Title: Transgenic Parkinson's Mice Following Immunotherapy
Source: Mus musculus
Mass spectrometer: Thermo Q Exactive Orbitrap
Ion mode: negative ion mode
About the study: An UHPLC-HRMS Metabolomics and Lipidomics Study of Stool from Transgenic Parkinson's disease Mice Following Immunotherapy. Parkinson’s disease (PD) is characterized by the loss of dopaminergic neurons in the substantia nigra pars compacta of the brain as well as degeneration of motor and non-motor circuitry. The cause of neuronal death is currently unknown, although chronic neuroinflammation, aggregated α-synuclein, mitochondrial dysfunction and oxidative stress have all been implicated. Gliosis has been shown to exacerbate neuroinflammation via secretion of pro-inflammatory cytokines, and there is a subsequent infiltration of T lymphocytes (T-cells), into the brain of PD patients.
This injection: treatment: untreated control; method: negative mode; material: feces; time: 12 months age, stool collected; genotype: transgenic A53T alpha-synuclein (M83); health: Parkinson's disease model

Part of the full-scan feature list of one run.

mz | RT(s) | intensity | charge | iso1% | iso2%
1258.746 | 391 | 1.6e4 | - | - | -
507.876 | 391 | 1.4e4 | - | - | -
1608.712 | 392 | 1.6e4 | - | - | -
232.987 | 393 | 2.0e4 | - | - | -
226.969 | 393 | 2.0e4 | - | - | -
212.882 | 393 | 1.6e4 | - | - | -
1602.695 | 393 | 1.5e4 | - | - | -
945.783 | 393 | 1.4e4 | - | - | -
541.860 | 396 | 1.8e4 | - | - | -
382.829 | 396 | 1.6e4 | - | - | -
385.019 | 396 | 1.5e4 | - | - | -
650.926 | 396 | 1.3e4 | - | - | -
384.858 | 397 | 2.5e4 | - | - | -
446.377 | 397 | 2.2e4 | - | - | -
531.871 | 397 | 2.1e4 | - | - | -
385.006 | 397 | 2.0e4 | - | - | -
522.798 | 397 | 1.6e4 | - | - | -
926.810 | 397 | 1.4e4 | - | - | -
714.049 | 398 | 2.2e4 | - | - | -
776.888 | 398 | 2.0e4 | - | - | -
814.808 | 399 | 2.0e4 | - | - | -
538.883 | 399 | 1.4e4 | - | - | -
733.428 | 399 | 6.6e4 | 1 | 35 | -
869.403 | 399 | 2.4e4 | - | - | -
1209.342 | 399 | 2.4e4 | - | - | -
520.975 | 399 | 1.8e4 | - | - | -
656.812 | 399 | 1.6e4 | - | - | -
726.800 | 399 | 1.5e4 | - | - | -
456.219 | 399 | 1.5e4 | - | - | -
779.434 | 400 | 3.3e4 | - | - | -
248.926 | 400 | 2.9e4 | - | - | -
756.881 | 400 | 1.8e4 | - | - | -
736.829 | 400 | 1.6e4 | - | - | -
602.850 | 400 | 1.6e4 | - | - | -
462.875 | 400 | 1.5e4 | - | - | -
667.847 | 400 | 1.5e4 | - | - | -
724.071 | 400 | 1.4e4 | - | - | -
645.057 | 400 | 1.3e4 | - | - | -
574.452 | 400 | 4.1e4 | 1 | 43 | -
520.963 | 400 | 4.1e4 | - | - | -
384.969 | 400 | 4.1e4 | - | - | -
248.978 | 400 | 4.0e4 | - | - | -
1073.365 | 400 | 3.6e4 | 1 | 49 | -
248.921 | 400 | 3.3e4 | - | - | -
212.900 | 400 | 2.3e4 | - | - | -
521.016 | 400 | 2.0e4 | - | - | -
385.003 | 400 | 1.8e4 | - | - | -
595.819 | 400 | 1.7e4 | - | - | -
318.872 | 400 | 1.7e4 | - | - | -
210.884 | 400 | 1.7e4 | - | - | -
659.894 | 400 | 1.6e4 | - | - | -
656.960 | 400 | 1.5e4 | - | - | -
703.879 | 400 | 1.5e4 | - | - | -
434.933 | 400 | 1.4e4 | - | - | -
226.994 | 400 | 1.4e4 | - | - | -
623.453 | 400 | 3.9e4 | 1 | 41 | -
605.849 | 400 | 2.6e4 | - | - | -
461.846 | 400 | 1.8e4 | - | - | -
520.847 | 400 | 1.7e4 | - | - | -
673.860 | 400 | 1.6e4 | - | - | -
593.087 | 400 | 1.5e4 | - | - | -
954.772 | 400 | 1.5e4 | - | - | -
764.022 | 400 | 1.4e4 | - | - | -
212.903 | 401 | 1.8e4 | - | - | -
656.840 | 401 | 1.8e4 | - | - | -
792.937 | 401 | 1.8e4 | - | - | -
683.077 | 401 | 1.7e4 | - | - | -
573.140 | 401 | 1.4e4 | - | - | -
248.943 | 402 | 4.3e4 | - | - | -
452.850 | 402 | 4.0e4 | - | - | -
384.902 | 402 | 3.4e4 | - | - | -
546.910 | 402 | 1.4e4 | - | - | -
376.069 | 402 | 1.4e4 | - | - | -
521.032 | 402 | 2.3e4 | - | - | -
413.327 | 402 | 1.8e4 | - | - | -
1126.783 | 402 | 1.5e4 | - | - | -
579.874 | 403 | 1.5e4 | - | - | -
821.018 | 403 | 1.4e4 | - | - | -
248.917 | 403 | 3.0e4 | - | - | -
1224.722 | 403 | 1.9e4 | - | - | -
818.796 | 403 | 1.5e4 | - | - | -
771.045 | 403 | 1.3e4 | - | - | -
1366.715 | 404 | 1.6e4 | - | - | -
248.932 | 404 | 1.3e4 | - | - | -
848.814 | 404 | 1.3e4 | - | - | -
557.458 | 404 | 2.6e4 | - | - | -
1473.739 | 404 | 1.4e4 | - | - | -
575.865 | 404 | 1.4e4 | - | - | -
964.807 | 404 | 1.4e4 | - | - | -
1216.762 | 405 | 2.0e4 | - | - | -
382.829 | 405 | 1.3e4 | - | - | -
1076.767 | 405 | 1.3e4 | - | - | -
249.001 | 406 | 3.7e4 | - | - | -
385.013 | 406 | 3.0e4 | - | - | -
507.876 | 406 | 1.6e4 | - | - | -
212.943 | 406 | 1.3e4 | - | - | -
212.900 | 406 | 2.1e4 | - | - | -
796.536 | 407 | 3.3e4 | 1 | 49 | -
1100.782 | 407 | 1.4e4 | - | - | -
248.920 | 408 | 3.2e4 | - | - | -
